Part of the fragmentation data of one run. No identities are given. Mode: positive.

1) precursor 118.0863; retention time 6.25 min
{102.0526, 118},{118.0850, 999}

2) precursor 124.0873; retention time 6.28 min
{83.2010, 33},{124.0873, 999}

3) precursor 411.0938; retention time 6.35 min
{80.9464, 74},{226.0404, 61},{253.1297, 42},{286.3561, 26},{346.8868, 99},{350.0647, 50},{382.2664, 45},{387.2182, 26},{409.2343, 73},{411.0960, 999}

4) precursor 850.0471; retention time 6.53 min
{227.9291, 129},{236.9652, 89},{370.9767, 85},{372.7609, 112},{563.9647, 100},{655.9753, 95},{675.9933, 130},{807.9961, 999},{809.0001, 165},{850.0537, 592}

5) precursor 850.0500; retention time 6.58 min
{339.1229, 84},{411.9436, 77},{451.0641, 52},{543.9619, 90},{675.9798, 166},{806.8840, 67},{807.9973, 999},{809.0082, 165},{810.0048, 80},{850.0452, 360}

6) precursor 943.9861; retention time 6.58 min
{345.1878, 140},{384.8263, 137},{426.4697, 156},{556.2397, 101},{612.0362, 96},{614.0034, 118},{628.8650, 118},{832.7840, 131},{860.4453, 101},{943.9900, 999}

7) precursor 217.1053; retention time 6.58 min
{131.9722, 196},{152.9020, 71},{169.0866, 223},{170.8528, 137},{173.0783, 247},{217.1029, 999}

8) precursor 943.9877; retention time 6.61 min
{260.8640, 121},{307.9883, 98},{320.0223, 126},{414.2046, 165},{419.9612, 112},{539.1381, 102},{769.0881, 112},{810.4709, 140},{922.0275, 102},{943.9871, 999}

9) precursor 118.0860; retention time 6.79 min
{107.5138, 178},{118.0857, 999}

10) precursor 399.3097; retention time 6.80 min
{219.0974, 166},{245.9141, 261},{267.1212, 142},{269.1061, 201},{333.2494, 205},{337.1288, 186},{357.2233, 142},{359.2534, 201},{397.2304, 201},{399.3127, 999}

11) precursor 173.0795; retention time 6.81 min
{89.9112, 197},{100.0732, 147},{149.9447, 272},{150.0011, 68},{155.0732, 193},{173.0778, 999}

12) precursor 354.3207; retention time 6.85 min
{82.9441, 200},{135.0794, 341},{159.1154, 225},{162.0896, 316},{232.2192, 270},{296.2963, 375},{313.2906, 308},{331.2975, 874},{332.3094, 508},{354.3174, 999}

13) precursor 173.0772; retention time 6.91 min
{124.9372, 37},{126.1008, 259},{149.9302, 225},{154.9821, 123},{173.0802, 999}

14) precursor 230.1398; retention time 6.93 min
{97.0673, 224},{101.0556, 191},{153.1265, 185},{171.0943, 125},{191.0685, 125},{230.1418, 999}

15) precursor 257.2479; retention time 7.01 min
{187.1693, 286},{194.1963, 148},{196.9177, 157},{197.0788, 182},{197.9638, 166},{211.9551, 126},{230.1440, 154},{239.1650, 173},{240.2672, 151},{257.2486, 999}

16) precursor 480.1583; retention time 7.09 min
{167.0610, 633},{223.0726, 568},{225.0451, 999},{297.0812, 366},{300.0648, 393},{317.0941, 233},{371.1129, 412},{372.1062, 236},{373.0832, 442},{433.1654, 297}

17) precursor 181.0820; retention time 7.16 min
{123.0792, 322},{145.1012, 273},{159.9657, 175},{181.0790, 999}

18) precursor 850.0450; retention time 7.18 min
{161.0382, 209},{244.9234, 123},{254.9805, 130},{271.9376, 147},{329.9785, 233},{431.9521, 140},{675.9860, 189},{808.0132, 999},{808.9921, 294},{850.0506, 541}

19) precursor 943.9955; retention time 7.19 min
{350.1648, 103},{433.0907, 109},{467.2073, 226},{666.8965, 93},{686.8396, 109},{743.0800, 147},{827.6967, 101},{835.0673, 101},{888.5638, 98},{943.9874, 999}

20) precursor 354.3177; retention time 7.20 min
{113.0759, 304},{206.1729, 201},{221.1185, 194},{230.1370, 176},{275.2379, 187},{295.1929, 293},{331.2999, 827},{332.3066, 315},{334.8981, 263},{354.3216, 999}

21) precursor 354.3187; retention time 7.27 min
{131.0899, 336},{230.1436, 298},{283.1618, 221},{313.2876, 213},{331.2968, 515},{333.3067, 259},{337.0941, 221},{349.3131, 306},{352.2945, 276},{354.3222, 999}

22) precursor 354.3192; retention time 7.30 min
{125.1350, 188},{165.0933, 148},{181.0875, 143},{183.0184, 150},{296.1231, 171},{310.3027, 270},{313.2870, 286},{331.2999, 799},{332.3026, 504},{354.3155, 999}

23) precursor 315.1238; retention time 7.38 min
{149.0588, 999},{196.8632, 207},{209.0500, 158},{213.1148, 370},{221.0437, 155},{256.2594, 200},{275.0546, 75},{275.1746, 200},{297.2808, 79},{313.1683, 350}

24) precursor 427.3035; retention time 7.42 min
{109.0639, 196},{153.0600, 168},{186.1152, 196},{187.1121, 143},{256.8162, 128},{268.1625, 125},{276.8784, 115},{425.2764, 121},{425.3458, 106},{427.3026, 999}

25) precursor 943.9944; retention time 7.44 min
{227.0853, 203},{234.1749, 164},{243.0641, 151},{253.1017, 182},{261.1562, 203},{292.0917, 154},{319.2047, 285},{388.1856, 221},{921.1143, 160},{943.9949, 999}

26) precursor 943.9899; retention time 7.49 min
{318.7944, 162},{320.2248, 154},{325.1568, 250},{400.1324, 221},{433.0852, 183},{435.2646, 175},{443.9053, 175},{678.2893, 229},{697.0507, 204},{943.9848, 999}

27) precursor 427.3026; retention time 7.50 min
{252.1334, 104},{289.1458, 102},{294.1675, 176},{334.9324, 195},{339.1871, 93},{343.2402, 123},{360.2578, 152},{425.2430, 203},{425.2931, 131},{427.3030, 999}

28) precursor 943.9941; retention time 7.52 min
{175.1382, 900},{237.0014, 762},{261.1730, 550},{437.1886, 512},{505.0360, 500},{649.4120, 674},{657.0896, 600},{667.0192, 999},{827.3271, 725},{845.7394, 487}

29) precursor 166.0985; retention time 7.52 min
{124.0843, 981},{125.0674, 781},{125.9864, 999},{134.0735, 545},{134.1035, 272},{134.1293, 618},{149.0968, 926}

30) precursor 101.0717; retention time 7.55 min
{100.0727, 171},{101.0704, 999}

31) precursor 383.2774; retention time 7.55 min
{151.0737, 133},{163.0811, 141},{179.1034, 149},{211.0908, 130},{248.1049, 162},{291.2226, 198},{307.1236, 146},{358.9665, 141},{381.2100, 250},{383.2799, 999}

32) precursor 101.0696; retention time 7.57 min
{100.1108, 246},{101.0717, 999},{101.1180, 105},{101.5063, 52}

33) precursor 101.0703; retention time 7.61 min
{85.0310, 223},{90.9461, 223},{101.0696, 999}

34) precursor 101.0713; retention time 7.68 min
{101.0339, 41},{101.0737, 999}

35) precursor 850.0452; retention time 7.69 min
{181.0832, 68},{233.0822, 68},{245.9372, 61},{292.2588, 67},{563.9587, 62},{651.3375, 58},{675.9797, 139},{808.0055, 999},{809.0112, 170},{850.0391, 371}

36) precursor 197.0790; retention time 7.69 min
{80.9484, 213},{179.1406, 187},{197.0807, 999}

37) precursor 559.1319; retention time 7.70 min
{173.1150, 43},{223.0690, 63},{299.0809, 40},{300.0820, 41},{301.0647, 38},{337.1061, 47},{371.1179, 50},{372.1053, 40},{373.1031, 67},{559.1284, 999}

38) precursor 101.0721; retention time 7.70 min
{101.0730, 999}

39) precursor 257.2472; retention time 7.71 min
{100.1172, 199},{141.0882, 105},{213.0450, 115},{257.2503, 999}

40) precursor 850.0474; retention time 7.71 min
{298.9198, 124},{320.9176, 145},{350.9757, 121},{584.0053, 175},{693.9774, 127},{695.9962, 157},{808.0013, 999},{808.9973, 320},{810.0106, 129},{850.0542, 446}

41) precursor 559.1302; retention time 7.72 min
{87.0420, 52},{157.1239, 60},{272.8724, 65},{300.0776, 60},{373.1161, 76},{374.1011, 58},{443.1645, 50},{556.3608, 78},{557.5417, 60},{559.1310, 999}

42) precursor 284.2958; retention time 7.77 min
{107.9623, 72},{171.0820, 69},{172.1406, 74},{223.2107, 80},{242.2787, 80},{243.2308, 64},{248.2437, 63},{249.1864, 80},{265.1340, 80},{284.2991, 999}

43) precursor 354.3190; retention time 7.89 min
{99.0630, 284},{121.0688, 193},{195.1294, 281},{231.1481, 200},{295.1822, 215},{295.2852, 211},{296.1164, 193},{331.3007, 933},{332.3121, 387},{354.3148, 999}

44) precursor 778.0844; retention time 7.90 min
{137.0593, 226},{244.9213, 197},{263.0627, 569},{317.9401, 204},{521.9672, 283},{562.0200, 229},{693.9193, 304},{693.9938, 999},{737.0770, 208},{778.0728, 315}

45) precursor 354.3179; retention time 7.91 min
{117.0715, 136},{125.0803, 163},{222.0519, 123},{230.1425, 197},{253.2863, 143},{314.3018, 207},{327.9034, 133},{331.2105, 183},{331.3029, 999},{354.3187, 723}

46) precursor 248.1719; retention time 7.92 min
{100.9722, 80},{124.0867, 999},{125.0909, 107},{165.1163, 81},{191.0664, 110},{207.0939, 67},{230.1407, 65},{239.1122, 57}

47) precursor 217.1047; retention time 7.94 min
{194.9705, 207},{217.1039, 999}

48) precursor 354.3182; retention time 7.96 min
{97.0638, 85},{100.0650, 86},{117.0771, 99},{141.1155, 120},{209.0802, 104},{286.0170, 117},{286.8997, 104},{313.2914, 157},{331.3042, 810},{354.3178, 999}

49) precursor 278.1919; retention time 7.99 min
{105.0660, 966},{179.0869, 789},{192.0960, 918},{233.1362, 999},{254.9504, 806}

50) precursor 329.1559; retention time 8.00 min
{207.1178, 140},{207.1362, 164},{250.9979, 59},{253.1155, 130},{255.1234, 166},{289.2064, 89},{290.0375, 166},{312.2207, 72},{327.2503, 317},{329.1579, 999}

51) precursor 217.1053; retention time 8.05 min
{152.8972, 274},{161.1323, 239},{217.1079, 999}

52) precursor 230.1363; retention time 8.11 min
{200.9674, 133},{211.1259, 196},{230.1403, 999}

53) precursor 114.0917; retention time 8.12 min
{113.9690, 295},{114.0923, 999}

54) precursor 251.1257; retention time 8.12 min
{95.0836, 290},{168.0100, 175},{191.0517, 243},{205.0765, 51},{208.8606, 307},{234.9984, 192},{251.1246, 999}

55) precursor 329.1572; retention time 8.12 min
{208.8809, 27},{229.1946, 55},{239.9158, 104},{241.1030, 162},{269.1406, 129},{310.2155, 127},{327.2561, 206},{329.1580, 999}

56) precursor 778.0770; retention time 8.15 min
{99.0814, 181},{247.1726, 223},{299.2555, 148},{369.9357, 156},{447.2729, 156},{582.9757, 204},{693.9853, 999},{721.4581, 167},{736.0248, 243},{775.6204, 151}

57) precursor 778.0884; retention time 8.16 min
{317.9414, 92},{449.9527, 125},{462.3953, 131},{554.9643, 93},{561.9606, 125},{594.0235, 104},{693.9833, 999},{736.0381, 104},{775.6502, 96},{778.0775, 144}

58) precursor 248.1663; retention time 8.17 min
{124.0876, 999},{125.0874, 95},{206.1367, 105},{231.1143, 64}

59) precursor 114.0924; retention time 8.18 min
{86.0598, 312},{87.0549, 399},{114.0895, 999}

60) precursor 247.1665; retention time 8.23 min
{107.9679, 71},{124.0379, 96},{124.0865, 999},{148.0896, 64},{165.1211, 81},{169.0855, 56},{206.1444, 135},{229.2088, 64},{231.2079, 74},{247.1694, 688}

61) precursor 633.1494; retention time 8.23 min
{117.0699, 158},{215.9468, 132},{225.0645, 183},{267.0127, 127},{315.1888, 118},{372.1086, 256},{373.1045, 162},{374.0978, 113},{628.2007, 131},{633.1562, 999}

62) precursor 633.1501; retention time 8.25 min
{133.0934, 85},{262.9863, 65},{282.0611, 72},{293.0986, 69},{337.1270, 67},{355.0667, 58},{371.1116, 99},{373.1035, 63},{447.1092, 73},{633.1495, 999}

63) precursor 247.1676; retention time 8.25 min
{116.0434, 107},{124.0865, 999},{145.1015, 107},{148.0842, 92},{228.2435, 96},{231.1519, 140}

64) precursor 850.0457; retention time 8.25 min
{175.9892, 73},{246.9220, 120},{271.1681, 79},{342.9348, 73},{371.0949, 77},{431.9481, 252},{675.9896, 123},{807.9944, 999},{809.0277, 216},{850.0479, 628}

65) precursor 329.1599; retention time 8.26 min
{101.0726, 292},{157.0935, 203},{169.0883, 230},{195.0925, 186},{223.0924, 217},{258.1017, 217},{270.2742, 217},{327.1393, 265},{327.1956, 429},{329.1572, 999}

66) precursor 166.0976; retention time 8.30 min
{84.9549, 999},{124.0841, 424},{125.0823, 455},{125.9829, 303}

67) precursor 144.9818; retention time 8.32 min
{121.9648, 460},{144.9810, 999}

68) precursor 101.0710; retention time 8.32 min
{100.0789, 221},{101.0712, 999}

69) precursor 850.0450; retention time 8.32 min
{319.9325, 95},{359.9412, 77},{440.0098, 78},{518.3896, 97},{583.9647, 90},{675.9777, 174},{805.5372, 78},{808.0044, 999},{809.0023, 308},{850.0489, 386}

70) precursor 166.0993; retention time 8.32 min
{111.0484, 999},{144.0040, 880},{162.0030, 728}

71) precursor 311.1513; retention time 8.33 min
{181.0866, 999},{182.0869, 422},{212.1720, 352},{221.8901, 77},{252.1327, 464},{270.2797, 669},{298.2875, 148},{309.1389, 310},{311.1530, 711}

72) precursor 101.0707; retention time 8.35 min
{90.5288, 173},{101.0708, 999}

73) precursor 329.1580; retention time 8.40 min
{183.0636, 190},{184.8849, 148},{207.1239, 165},{217.1266, 234},{245.0344, 176},{256.2670, 158},{286.9847, 183},{327.1738, 162},{327.2481, 162},{329.1578, 999}

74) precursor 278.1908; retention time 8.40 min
{97.0038, 364},{103.0295, 567},{192.1111, 93},{210.9352, 457},{217.0999, 669},{233.1315, 999},{233.1774, 144},{234.1314, 542},{255.9612, 364}

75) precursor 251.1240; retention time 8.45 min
{107.0861, 550},{137.0540, 724},{161.1359, 709},{179.0686, 652},{188.0339, 608},{204.1110, 767},{207.0644, 405},{211.0940, 956},{245.1135, 999}

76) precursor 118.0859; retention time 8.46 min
{118.0824, 999}

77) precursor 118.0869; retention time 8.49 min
{118.0882, 999},{118.1209, 338}

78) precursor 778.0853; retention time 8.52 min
{280.1298, 190},{281.0539, 259},{285.0076, 214},{299.9373, 180},{304.9954, 209},{355.0622, 251},{357.9384, 178},{693.9933, 999},{736.0428, 698},{778.0812, 368}

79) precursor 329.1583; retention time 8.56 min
{183.0611, 115},{269.1493, 139},{282.2933, 187},{283.1542, 117},{289.2045, 104},{302.0465, 104},{307.2167, 124},{327.1860, 130},{327.2466, 184},{329.1555, 999}

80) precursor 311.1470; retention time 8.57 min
{137.0620, 148},{170.1062, 154},{181.0883, 225},{183.1429, 211},{191.0580, 288},{194.0846, 174},{231.1417, 248},{294.2171, 171},{309.1648, 386},{311.1461, 999}

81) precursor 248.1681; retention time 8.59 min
{99.9896, 209},{124.0888, 999},{125.0916, 473},{131.0057, 177},{131.0822, 50},{203.0617, 230},{206.1090, 164},{248.1703, 145}

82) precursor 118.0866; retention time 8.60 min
{118.0849, 999},{118.1178, 292}

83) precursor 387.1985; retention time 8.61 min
{271.1606, 171},{287.1187, 208},{347.2563, 159},{362.2027, 188},{368.3937, 162},{369.3490, 157},{385.1791, 157},{385.2942, 199},{385.3833, 253},{387.1971, 999}

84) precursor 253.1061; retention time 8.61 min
{137.0624, 323},{141.0905, 238},{179.0662, 123},{194.0925, 267},{208.1378, 186},{211.1978, 249},{253.1057, 999}

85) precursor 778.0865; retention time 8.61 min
{117.0911, 123},{167.0612, 119},{227.0232, 110},{368.9928, 136},{392.3179, 112},{449.9700, 147},{561.9775, 133},{693.9925, 999},{736.0433, 375},{778.0862, 408}

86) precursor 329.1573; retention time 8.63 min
{197.0790, 132},{211.0996, 201},{255.1278, 169},{310.3003, 106},{311.2474, 138},{311.2937, 144},{327.1430, 141},{327.1738, 95},{327.2222, 227},{329.1586, 999}

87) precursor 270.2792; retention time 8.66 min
{97.0965, 94},{123.0815, 109},{124.1203, 201},{139.9673, 137},{163.0803, 97},{197.0857, 135},{233.1525, 161},{235.1364, 123},{263.9310, 102},{270.2814, 999}

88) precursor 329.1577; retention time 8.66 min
{135.1198, 121},{165.1164, 80},{227.1528, 144},{235.9039, 80},{237.2225, 82},{255.1181, 70},{270.2708, 72},{327.2274, 89},{327.2521, 111},{329.1570, 999}

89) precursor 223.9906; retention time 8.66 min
{109.1053, 335},{124.0873, 350},{177.9543, 250},{191.0229, 255},{193.0014, 55},{194.9549, 325},{200.9710, 999},{201.9708, 205},{207.0352, 749}

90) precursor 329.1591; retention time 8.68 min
{95.0143, 155},{181.1242, 117},{197.0783, 121},{200.9742, 117},{211.0576, 117},{253.0006, 157},{267.1616, 142},{327.1735, 172},{327.2485, 197},{329.1615, 999}

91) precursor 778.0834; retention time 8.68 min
{115.0786, 95},{117.0900, 203},{175.1313, 162},{218.9524, 107},{233.1792, 213},{355.9756, 102},{693.9965, 999},{719.4911, 107},{736.0355, 409},{778.0839, 175}

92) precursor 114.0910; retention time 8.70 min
{113.0743, 122},{114.0894, 999},{114.5449, 30}

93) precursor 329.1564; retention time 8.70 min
{115.0786, 161},{165.1164, 97},{197.0775, 153},{207.1186, 99},{216.9982, 122},{271.2306, 124},{283.1510, 93},{311.1739, 126},{327.1414, 93},{329.1582, 999}

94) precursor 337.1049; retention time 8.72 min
{95.0851, 23},{221.1473, 31},{248.1418, 27},{265.2614, 26},{303.3008, 31},{320.1587, 23},{334.2911, 24},{335.1603, 23},{335.2213, 78},{337.1055, 999}

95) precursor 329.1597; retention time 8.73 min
{123.0372, 84},{137.0968, 57},{145.0900, 67},{197.0753, 79},{207.1203, 85},{254.2468, 79},{287.0925, 63},{307.2277, 69},{312.2285, 106},{329.1551, 999}

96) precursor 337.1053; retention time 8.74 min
{111.1143, 46},{149.1252, 24},{153.0980, 23},{168.9949, 31},{237.1128, 24},{313.9515, 24},{321.3244, 31},{335.1416, 35},{335.1815, 59},{337.1063, 999}

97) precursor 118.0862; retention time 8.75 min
{76.0452, 49},{118.0872, 999}

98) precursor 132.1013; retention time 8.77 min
{86.0949, 307},{101.0118, 154},{103.9745, 66},{121.9698, 120},{122.0442, 50},{132.1032, 999}

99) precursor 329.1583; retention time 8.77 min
{123.0832, 177},{181.0835, 155},{207.1194, 171},{210.0898, 190},{240.2308, 146},{268.1641, 290},{269.2082, 193},{327.1328, 171},{327.2493, 251},{329.1603, 999}

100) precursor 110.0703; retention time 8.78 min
{81.5244, 486},{106.0174, 131},{110.0716, 999}

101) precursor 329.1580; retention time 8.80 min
{80.0268, 169},{97.0676, 165},{98.1066, 115},{123.0460, 113},{183.0698, 130},{197.0805, 230},{293.1727, 119},{307.2074, 180},{327.2609, 119},{329.1557, 999}

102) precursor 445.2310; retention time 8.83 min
{123.0443, 730},{139.0506, 709},{223.0604, 849},{236.1320, 623},{288.1653, 634},{359.0289, 913},{383.0624, 473},{442.3033, 516},{443.2401, 741},{443.3121, 999}

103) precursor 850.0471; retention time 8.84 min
{155.0008, 64},{319.9327, 76},{340.9377, 72},{429.0883, 55},{451.9565, 55},{543.9586, 145},{675.9871, 203},{808.0060, 999},{809.0027, 139},{850.0480, 343}

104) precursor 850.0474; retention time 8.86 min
{245.9388, 77},{544.9607, 44},{563.9705, 48},{655.9878, 44},{675.9845, 80},{808.0035, 999},{808.9980, 129},{810.0032, 48},{850.0532, 557}

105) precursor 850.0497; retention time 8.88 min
{175.9900, 82},{245.9370, 88},{431.9410, 56},{543.9485, 76},{675.9838, 149},{676.9831, 102},{807.9988, 999},{809.0030, 166},{810.0117, 54},{850.0536, 428}

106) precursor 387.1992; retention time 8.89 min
{118.0884, 199},{141.0919, 153},{173.0970, 193},{191.0783, 210},{223.2142, 153},{233.1076, 162},{277.1488, 167},{385.2095, 196},{385.2863, 460},{387.1994, 999}

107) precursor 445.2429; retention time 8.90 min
{107.0870, 165},{122.1005, 183},{135.0025, 190},{193.1173, 150},{223.0618, 142},{389.2352, 170},{443.2247, 241},{443.3027, 472},{443.3272, 302},{445.2423, 999}

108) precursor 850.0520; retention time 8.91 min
{248.9120, 59},{320.9113, 78},{523.9749, 59},{563.9625, 114},{655.9810, 69},{675.9827, 130},{676.9670, 59},{808.0000, 999},{809.0051, 276},{850.0406, 391}

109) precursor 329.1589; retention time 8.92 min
{120.0576, 210},{121.1027, 191},{125.1375, 296},{153.0898, 177},{197.0769, 184},{219.8877, 200},{257.1908, 187},{327.2278, 187},{327.2545, 250},{329.1594, 999}

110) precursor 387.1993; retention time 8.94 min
{173.0687, 170},{181.0878, 155},{223.0673, 136},{253.1785, 126},{293.2066, 132},{299.0731, 189},{323.2999, 120},{344.1468, 118},{385.2982, 256},{387.2015, 999}

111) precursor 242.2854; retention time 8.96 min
{95.0835, 106},{201.0802, 79},{225.1391, 96},{239.0311, 69},{242.2861, 999}

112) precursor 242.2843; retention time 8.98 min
{173.0871, 115},{191.0212, 46},{239.1038, 39},{242.2813, 999}

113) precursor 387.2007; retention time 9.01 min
{91.0525, 102},{127.1136, 93},{181.1245, 95},{225.0650, 127},{324.3579, 106},{339.3440, 119},{385.2265, 125},{385.2602, 298},{385.2956, 123},{387.2020, 999}

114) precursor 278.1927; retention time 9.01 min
{91.0529, 688},{111.0870, 415},{149.0891, 545},{161.1241, 649},{179.0867, 674},{191.0906, 415},{194.1253, 571},{233.1258, 999},{243.2058, 662},{261.2375, 506}

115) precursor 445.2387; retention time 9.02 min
{123.0813, 153},{135.1183, 183},{211.1295, 165},{223.0712, 162},{307.1956, 156},{341.1960, 183},{442.4605, 243},{443.3328, 759},{443.4571, 195},{445.2367, 999}

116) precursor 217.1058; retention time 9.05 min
{173.1432, 27},{174.1293, 128},{201.1011, 103},{214.9128, 38},{217.1078, 999}

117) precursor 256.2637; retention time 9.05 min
{127.0774, 932},{179.1338, 243},{198.1616, 797},{203.8899, 743},{215.0978, 999},{220.2087, 486},{237.2239, 675},{238.1207, 581},{254.0678, 648}

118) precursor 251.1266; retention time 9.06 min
{141.0894, 686},{188.9979, 356},{204.9238, 243},{233.1568, 330},{251.1253, 999}

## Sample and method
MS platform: maXis
Preparation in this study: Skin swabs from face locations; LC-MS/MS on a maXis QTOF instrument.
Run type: pooled QC
Study: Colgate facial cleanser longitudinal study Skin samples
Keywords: Facial cleanser, skin, temporal
